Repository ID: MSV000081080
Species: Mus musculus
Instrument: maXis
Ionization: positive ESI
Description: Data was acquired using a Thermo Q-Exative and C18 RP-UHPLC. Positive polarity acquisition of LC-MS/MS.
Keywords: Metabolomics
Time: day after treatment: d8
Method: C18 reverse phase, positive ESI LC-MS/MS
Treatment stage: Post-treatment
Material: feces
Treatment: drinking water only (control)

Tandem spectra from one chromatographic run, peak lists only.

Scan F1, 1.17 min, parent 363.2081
strong (>30%): 140.0699 182.1174 200.1277 218.1337 309.1829
medium (5-30%): 82.0311 110.0726 116.0689 126.0578 142.0473 150.0910 152.1066 186.1119 197.1271 203.1030 228.1271 231.0966 239.0312 263.1748 282.9055 303.0182 339.8721

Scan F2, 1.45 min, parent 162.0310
strong (>30%): 89.0375 107.0470 116.0488 143.0361 144.0422
medium (5-30%): 78.0494 91.0111 104.0509 105.0612 114.0510 115.9676 116.0695 117.0302 117.0533 128.0219 128.0485 129.0438 133.0515 134.0591 145.0391 146.0608 148.0445

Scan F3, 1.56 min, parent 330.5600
strong (>30%): 162.0549
medium (5-30%): 134.0596 144.0441 163.0578 202.0162 206.0113 218.0114 220.0275 224.0220 236.0223 238.0377 246.0065 254.0316 256.0473 264.0163 282.0276
weak (<5%): 174.0211 184.0063 190.0489 192.0313 200.0007 210.0421

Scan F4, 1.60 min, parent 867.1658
strong (>30%): 453.0605
medium (5-30%): 282.0278 454.0634 471.0707
weak (<5%): 246.0063 264.0170 455.0626 472.0725

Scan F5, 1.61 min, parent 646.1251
strong (>30%): 393.0653 411.0762 437.0810 439.0722 457.0803
medium (5-30%): 162.0534 190.0491 208.0610 230.0425 365.0723 394.0688 395.0800 412.0787 438.0845 440.0728 441.0759 458.0860 475.0928
weak (<5%): 268.0366 383.0847 409.0859 644.0071

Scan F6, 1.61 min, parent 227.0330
strong (>30%): 144.0441 162.0544 202.0171
medium (5-30%): 116.0491 134.0592 163.0572 172.0058 174.0222 184.0058 190.0178 192.0334 200.0020 203.0161 205.0064 206.0119 207.0192 210.0441 218.0124 220.0278 221.0305 223.0138 224.0212

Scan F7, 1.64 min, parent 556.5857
strong (>30%): 162.0547 190.0510 264.0166 273.0216
medium (5-30%): 116.0747 163.0575 208.0605 223.0157 230.0400 246.0053 266.0252 282.0255 348.1077 350.1684 351.1663 358.7225 359.0380 454.0629 463.0071 496.0928 509.0128 527.0236

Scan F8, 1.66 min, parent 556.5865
strong (>30%): 162.0539 273.0237
medium (5-30%): 163.0614 190.0477 208.0581 221.0527 230.0428 246.0089 264.0168 265.0247 282.0258 300.0399 325.0764 349.9920 350.1521 352.1908 359.0405 364.8822 453.0538 491.0005 509.0122 527.0261

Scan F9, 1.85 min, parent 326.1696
strong (>30%): 280.1638
medium (5-30%): 97.0674 130.0470 136.0781 162.0551 182.0688 186.0452 209.0877 224.0262 246.0141 247.9812 250.0254 253.1546 254.9754 262.0101 262.1568 265.1536 265.1764 281.1686 282.0251 283.0326 300.0096

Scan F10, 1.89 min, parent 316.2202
strong (>30%): 173.1261 277.1271
medium (5-30%): 110.0693 111.0520 132.0432 149.0426 162.0534 171.1449 176.0726 183.0044 187.0871 200.0369 230.0923 231.0750 233.1392 242.0883 246.0055 259.1162 273.1274 282.0232 284.1127 302.1217

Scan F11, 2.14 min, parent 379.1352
strong (>30%): 216.0891 230.1016 286.0926
medium (5-30%): 158.0578 166.1208 200.1350 204.0869 217.0926 218.0994 223.1166 223.1567 234.1221 239.0277 240.0857 242.1010 246.0980 260.0980 279.1298 286.1314 287.0923 295.1919 313.2021

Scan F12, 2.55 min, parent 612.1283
strong (>30%): 230.0117 248.0220 266.0334 421.0697
medium (5-30%): 249.0246 267.0349 284.0428 422.0721 439.0797
weak (<5%): 146.0596 192.0662 231.0146 257.0265 335.0468 423.0755 440.0800

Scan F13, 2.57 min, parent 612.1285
strong (>30%): 230.0108 248.0220 266.0326 421.0702 422.0718
medium (5-30%): 146.0589 192.0663 231.0139 249.0257 267.0353 284.0430 335.0468 423.0731 439.0787 440.0857
weak (<5%): 174.0550 186.0211 202.0154 222.0439 238.0403 257.0299

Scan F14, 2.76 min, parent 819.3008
strong (>30%): 168.0412 204.0876 227.1416 245.1491 502.2418 524.0948 754.3229
medium (5-30%): 126.0543 138.0566 166.0824 181.1376 184.1088 199.0751 209.1289 300.1211 318.1290 375.2103 383.2029 393.2220 727.1702 748.3759 755.3294

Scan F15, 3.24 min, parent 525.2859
strong (>30%): 525.2869
medium (5-30%): 110.0702 120.0805
weak (<5%): 86.0960 136.0726 145.1003 159.0959 167.1155 173.0945 175.1176 182.0852 201.1217 203.1006 213.1210 217.1353 222.0948 284.1187 296.1450 323.1367 328.0773 352.1871 523.2546

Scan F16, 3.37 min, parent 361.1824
strong (>30%): 289.1613 361.1813
medium (5-30%): 120.0796 159.0917 196.0576 198.0639 201.1196 208.1750 222.1230 245.1003 290.1629 291.1096 300.0710 320.2687
weak (<5%): 133.0302 164.1054 171.0733 179.0407 273.1671 287.1008 291.1656 313.1941

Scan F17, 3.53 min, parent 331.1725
strong (>30%): 259.1507 331.1714
medium (5-30%): 110.0716 133.0640 175.1101 201.1056 219.0900 248.0815 260.1527
weak (<5%): 91.0548 128.9806 131.0832 166.0914 199.0794 209.0465 217.1430 233.1406 256.0242 263.0771 295.0574 302.1754 329.1882

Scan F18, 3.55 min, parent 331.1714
strong (>30%): 259.1504 331.1723
medium (5-30%): 105.0689 131.0858 134.0598 156.0448 160.0727 169.1007 171.0335 175.1124 187.1450 188.0751 213.1240 227.0567 237.1027 241.1914 251.1789 260.1548 265.0587 269.1913 287.1995 288.2066

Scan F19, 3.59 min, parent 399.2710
strong (>30%): 399.2697
medium (5-30%): 86.0993 110.0709 115.9554 120.0769 137.0629 145.0309 147.0448 147.0794 162.0541 187.0748 187.1443 188.0708 213.1235 227.0563 232.0624 237.0605 242.0263 269.0604 343.0964 381.1906 397.2550

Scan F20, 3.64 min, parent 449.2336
strong (>30%): 377.2139 449.2337
medium (5-30%): 120.0785 136.0752 144.1186 150.1248 159.0919 159.1136 180.1000 185.1262 187.0900 206.1122 216.1161 216.1522 226.1159 230.1526 243.1128 319.1775 367.1782 378.2158 391.2255 427.2045

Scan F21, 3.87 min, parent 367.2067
strong (>30%): 367.2049
medium (5-30%): 97.9174 112.0894 126.9881 137.0433 137.0642 157.0968 159.1131 159.8373 169.1038 170.0746 197.1339 211.1470 213.0884 229.0470 233.0781 250.1105 283.0936 299.1845 303.1905 332.2215 365.1882

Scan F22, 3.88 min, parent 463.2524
strong (>30%): 391.2298 463.2502
medium (5-30%): 104.0515 133.0318 156.0772 192.1010 392.2328 393.2343 461.2983
weak (<5%): 86.0988 98.0591 110.0697 116.0726 140.1042 141.1013 151.0371 163.0553 228.1385 242.0606 333.1852 358.1863 367.1692

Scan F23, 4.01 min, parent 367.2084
strong (>30%): 109.1040 349.1926 367.2033
medium (5-30%): 107.0518 120.0825 136.0466 139.0707 145.0971 151.0740 154.0571 167.0895 169.0986 175.1093 193.1032 207.0893 277.1869 302.1373 309.1752 313.1624 319.1912 333.1694 365.1893

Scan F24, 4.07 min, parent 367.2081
strong (>30%): 134.0950 367.2079
medium (5-30%): 97.1000 107.0539 107.0827 109.0687 119.0858 121.0629 123.1156 125.0936 139.1223 161.1331 173.1326 197.1323 205.1243 207.1017 257.1049 262.1411 268.1175 274.1734 308.0743 365.1945

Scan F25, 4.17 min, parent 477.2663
strong (>30%): 405.2454 477.2668
medium (5-30%): 120.0804 351.1815 352.1877 369.0599 369.1950 387.0765 406.2452 407.2507
weak (<5%): 105.0714 124.0729 137.0584 187.1395 228.0466 229.0728 236.1020 251.0986 253.0864 333.1712 419.2586 475.2873

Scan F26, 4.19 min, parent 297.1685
strong (>30%): 107.0482 124.0740 211.1231 271.1420 285.1587 286.1630
medium (5-30%): 110.0597 126.0930 130.0621 136.0731 157.0572 164.0714 195.1010 206.1190 207.1170 212.1311 225.1378 241.0761 247.0889 265.1260 269.1278 270.1318

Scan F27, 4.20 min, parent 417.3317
strong (>30%): 121.1011 157.0996 167.0709 180.0983 181.0446 226.1741 228.1591 242.1736 245.1861 294.1354 295.1438 301.2114 317.2082 375.0775 400.3041 415.2642 417.3313
medium (5-30%): 145.1028 217.0903 251.1311 273.1645 381.3100

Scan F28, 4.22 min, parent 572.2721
strong (>30%): 572.2726
medium (5-30%): 120.0787 121.1034 137.0605 162.0542 169.0934 172.0939 179.0841 185.1340 199.0723 201.1201 239.1415 255.1680 259.0896 269.1211 293.0988 308.0635 313.1730 322.1762 356.1314 386.1314 569.4245

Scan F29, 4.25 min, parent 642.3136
strong (>30%): 642.3127
medium (5-30%): 137.0564 173.1311 177.0543 185.1276 263.1362 270.1109 351.1855 387.1940 640.2944 640.4388
weak (<5%): 86.0965 178.0579 180.0770 207.0680 291.1321 302.1547 397.1845 409.1633 419.1901 483.0105 639.3589

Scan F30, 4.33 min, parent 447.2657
strong (>30%): 375.2354
medium (5-30%): 107.0839 110.0714 134.0267 149.0968 195.1171 213.1639 287.1570 351.1826 376.2355 395.2981 445.2552
weak (<5%): 136.0600 140.1068 147.1156 159.1182 169.1322 173.1304 182.0297 195.1424 317.1886 377.2404

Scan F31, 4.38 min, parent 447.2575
strong (>30%): 375.2346 447.2562
medium (5-30%): 376.2368 377.2400 445.2524
weak (<5%): 93.0701 105.0680 120.0811 136.0608 137.0570 141.1296 171.1195 173.1282 224.0828 241.1250 242.1205 333.1712 351.1809 369.1912 383.1741 389.2505 429.2554

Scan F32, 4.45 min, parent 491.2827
strong (>30%): 419.2613 491.2812
medium (5-30%): 420.2630
weak (<5%): 84.0806 105.0681 147.1139 255.1661 303.1727 330.2109 333.1711 351.1855 361.2197 367.1281 369.1421 369.1904 421.2700 433.2784 434.2766 447.2675 475.3120 489.2725 489.3082

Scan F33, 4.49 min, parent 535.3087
strong (>30%): 463.2870 535.3093
medium (5-30%): 464.2896 533.3488
weak (<5%): 95.0889 110.0697 120.0786 125.0583 145.0317 147.1186 147.9998 171.1154 245.0904 411.2163 429.2263 447.2363 463.3413 465.2969 517.3384 520.3304 532.3509 533.3046

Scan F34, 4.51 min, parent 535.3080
strong (>30%): 463.2865 535.3074
medium (5-30%): 142.9385 464.2905 533.3723
weak (<5%): 116.0689 150.0921 178.0595 216.1052 224.1333 230.0908 239.1229 255.1070 347.1991 447.2342 451.3063 465.2946 477.3003 479.3399 481.2526 532.2010 533.1927

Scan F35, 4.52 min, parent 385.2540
strong (>30%): 385.2548
medium (5-30%): 105.0688 109.1019 133.0311 133.0999 137.0571 143.0830 147.1171 151.0761 159.0737 159.1155 177.1321 181.1227 195.1120 197.1253 229.0690 256.1221 275.1970 278.0903 299.1360 371.2545 383.2343

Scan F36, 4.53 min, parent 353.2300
strong (>30%): 353.2284
medium (5-30%): 105.0699 107.0488 109.0646 112.9982 119.0867 133.1000 145.1021 147.1226 151.0833 157.0147 173.1344 184.0170 187.0932 188.0909 206.0996 215.0981 223.1319 225.1023 227.1522 294.2294 320.1096

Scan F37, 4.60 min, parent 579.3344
strong (>30%): 507.3110 579.3337
medium (5-30%): 120.0784 136.0745 145.0286 163.1112 175.0887 185.1651 192.0791 200.1380 230.1435 234.1507 304.1484 351.2096 355.2637 407.1507 483.2911 508.3240 541.3102 576.3419 577.3340 577.3414

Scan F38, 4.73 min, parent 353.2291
strong (>30%): 353.2285
medium (5-30%): 105.0680 107.0874 131.0841 133.1001 134.1027 143.0839 145.1021 147.1145 151.0412 159.1166 161.0572 171.1193 173.1359 184.1195 197.1354 241.1855 254.1999 287.1124 333.1746 333.2049 351.2122

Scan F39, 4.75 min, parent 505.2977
strong (>30%): 433.2767 505.2971
medium (5-30%): 159.1132 161.1313 321.2535 434.2787 447.2927
weak (<5%): 123.0843 227.1538 229.1546 243.0914 271.1324 351.1823 355.2612 411.2504 433.3674 445.2286 471.3615 489.3663 502.2872 503.3073 503.3326

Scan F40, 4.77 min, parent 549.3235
strong (>30%): 477.3032 549.3247
medium (5-30%): 478.3051 547.3610
weak (<5%): 116.0710 119.0845 145.0994 156.0772 177.0560 219.1359 333.1812 355.2601 381.3128 387.2336 411.1732 430.2975 455.3099 469.1652 479.3146 491.3212 529.3066 531.3246

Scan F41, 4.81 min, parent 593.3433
strong (>30%): 521.3310 593.3492
medium (5-30%): 343.1625 344.1718 345.1722 466.2318 468.2462 522.3317 591.3039
weak (<5%): 116.0685 142.9366 145.1022 177.0530 287.1631 299.1360 301.1046 371.2178 467.2376 469.2516 470.2556 471.3083 523.3370

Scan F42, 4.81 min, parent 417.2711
strong (>30%): 230.1192 417.2720
medium (5-30%): 107.0884 115.0519 121.1014 143.0847 145.1004 159.1157 185.0434 187.0750 231.0914 247.1967 253.1427 287.1883 302.1357 314.1554 332.2530 351.1814 372.2206 381.3131 399.3216 401.0905

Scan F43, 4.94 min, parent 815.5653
strong (>30%): 353.2462 355.2611 371.2570 373.2722
medium (5-30%): 159.1164 193.1213 245.1528 253.1570 271.1686 317.2251 335.2359 336.2392 337.2513 354.2485 356.2642 372.2603 374.2756 389.2672 390.2713
weak (<5%): 147.1164 161.1322 173.1324

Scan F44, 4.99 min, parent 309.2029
strong (>30%): 309.2027
medium (5-30%): 95.0854 110.9765 121.0692 129.0640 139.0049 139.0565 143.0488 174.0765 175.0306 185.1297 186.1318 195.1174 203.1445 205.0856 206.1136 207.1091 213.0808 216.1226 217.1584 248.1459 289.1453

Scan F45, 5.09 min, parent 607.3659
strong (>30%): 535.3436 607.3645
medium (5-30%): 536.3418
weak (<5%): 109.0977 149.0984 157.1001 177.0508 180.0768 180.0976 229.1265 263.1374 267.2066 277.2106 353.2472 381.3100 382.1987 413.2799 537.3414 567.2226 585.2350 605.2977 605.3583

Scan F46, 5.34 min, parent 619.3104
strong (>30%): 331.9522 475.9929 477.9891 540.0045 549.3608 619.3100
medium (5-30%): 125.9935 186.9660 289.9457 290.9319 311.9460 333.9529 351.9637 393.9703 411.9783 413.9774 415.9719 455.9861 522.2529 541.0090 550.3574 558.0143

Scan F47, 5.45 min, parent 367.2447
strong (>30%): 367.2426
medium (5-30%): 119.0881 120.0816 134.1081 144.0612 147.1135 150.0954 157.1077 159.1145 170.0122 171.1154 202.9844 205.1113 217.0589 225.0776 249.0851 263.1761 271.0893 294.2416 334.3152 365.2315 365.2677

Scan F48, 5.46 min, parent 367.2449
strong (>30%): 367.2437
medium (5-30%): 91.0567 106.0668 119.0839 135.1134 147.0803 160.0585 173.1345 202.9562 205.1941 209.0248 226.0781 229.0951 247.1013 256.0560 287.0974 287.2119 315.8878 332.2267 349.8917 365.2249 365.2605

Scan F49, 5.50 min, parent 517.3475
strong (>30%): 431.2431 465.2527 517.3491
medium (5-30%): 392.1218 413.2328 414.2376 429.2284 432.2468 447.2412 448.2375 449.2584 450.2567 466.2541 467.2641 468.2632 497.3222 501.3567 514.3231 515.3345
weak (<5%): 147.1160 282.0278 331.1044

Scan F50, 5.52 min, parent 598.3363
strong (>30%): 162.0546 190.0488 208.0600
medium (5-30%): 146.0596 163.0583 191.0519 209.0617 337.2511 355.2634 413.2574
weak (<5%): 145.1005 147.1154 148.0408 159.0917 159.1162 180.1027 213.1648 263.2280 319.2409 357.2769 431.2499 457.2569

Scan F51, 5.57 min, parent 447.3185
strong (>30%): 445.2922 447.3180
medium (5-30%): 105.0700 107.0894 121.1032 135.1153 153.0988 157.1001 173.1295 189.1286 199.1460 201.1595 253.1937 261.1838 369.2753 370.2836 395.2929 411.2927 429.2285 429.3114 432.2336 444.2881

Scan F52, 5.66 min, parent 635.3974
strong (>30%): 635.3970
medium (5-30%): 563.3763 564.3791
weak (<5%): 333.2024 337.2357 353.2000 385.2186 443.2596 505.3356 563.2290 565.3816

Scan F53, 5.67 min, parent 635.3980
strong (>30%): 563.3757 635.3975
medium (5-30%): 564.3807
weak (<5%): 371.2360 443.2605 505.3335 565.3807

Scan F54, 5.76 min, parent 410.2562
strong (>30%): 105.0704 109.0986 119.0847 131.0826 133.0983 149.1346 157.0994 159.1141 173.1314 199.1515 201.1625 211.1487 213.1649 215.1778 231.0927 245.1496 309.2589 337.2513 338.2524 353.1985 355.2667 393.2852

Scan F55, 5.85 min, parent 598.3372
strong (>30%): 162.0551 190.0497 208.0600 355.2620
medium (5-30%): 146.0587 163.0579 209.0636 356.2648
weak (<5%): 107.0855 147.1185 159.1157 191.0522 199.1470 213.1649 227.1442 227.1786 245.1540 247.1678 259.1704 261.1846 319.2393 337.2527

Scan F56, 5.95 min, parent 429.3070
strong (>30%): 429.3060
medium (5-30%): 85.1041 93.0713 105.0680 117.0728 119.0828 123.0781 131.0851 147.1182 159.1176 180.1017 196.1159 199.1466 252.1845 269.9338 305.0401 319.1868 335.1792 385.2686 395.2959 427.2314 427.2963

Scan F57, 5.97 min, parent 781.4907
strong (>30%): 781.4922
medium (5-30%): 337.2437 351.1888 355.2617 371.2568 372.2616 373.2720 393.2562 709.4754 710.4749
weak (<5%): 163.1417 195.1358 347.2470 357.2796 362.2086 362.2747 427.1096 437.1968 466.1601 518.7766 521.2727 527.9998

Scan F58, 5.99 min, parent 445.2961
strong (>30%): 445.2998
medium (5-30%): 133.1026 135.0814 147.1187 153.0989 174.1244 191.1060 201.0948 213.1654 410.2513 443.2375
weak (<5%): 81.0743 145.0992 149.0969 173.1341 175.1085 176.1134 202.1633 235.1001 341.2002 353.1940 427.2121

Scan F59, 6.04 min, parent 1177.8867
strong (>30%): 357.2815 358.2829 375.2899
medium (5-30%): 339.2685 359.2849 376.2928 785.5948 786.5969
weak (<5%): 340.2713 357.8980 393.2987 767.5815 768.5851 787.5994

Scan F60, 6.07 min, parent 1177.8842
strong (>30%): 357.2792
medium (5-30%): 339.2673 358.2823 375.2890 785.5912
weak (<5%): 355.2614 359.2852 373.2726 376.2924 786.5959

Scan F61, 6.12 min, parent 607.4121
strong (>30%): 357.2772 358.2792 429.2292 447.2415
medium (5-30%): 161.1328 195.1363 337.2521 339.2672 355.2641 401.7547 402.2620 402.7715 410.2544 410.7603 411.2671 430.2325 431.2477 432.2512 448.2455 449.2542 465.2504 467.2692

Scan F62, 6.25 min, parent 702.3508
strong (>30%): 702.3527
medium (5-30%): 277.2138 335.1321 336.1336 357.2801 413.2676 464.1776 478.1273 498.1578 539.3170
weak (<5%): 184.0463 281.1007 355.2654 356.2606 359.1761 447.2374 468.1505 496.1420 546.2946 565.2111 622.3128 699.5024

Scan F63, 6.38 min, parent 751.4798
strong (>30%): 751.4803
medium (5-30%): 135.1185 141.0186 181.1403 210.0954 218.0121 228.9748 270.1102 323.3906 348.2222 359.2312 364.1954 524.9801 576.7667 602.0846 602.5237 610.7250 679.4532 680.4644 714.8528 749.3852 749.4650
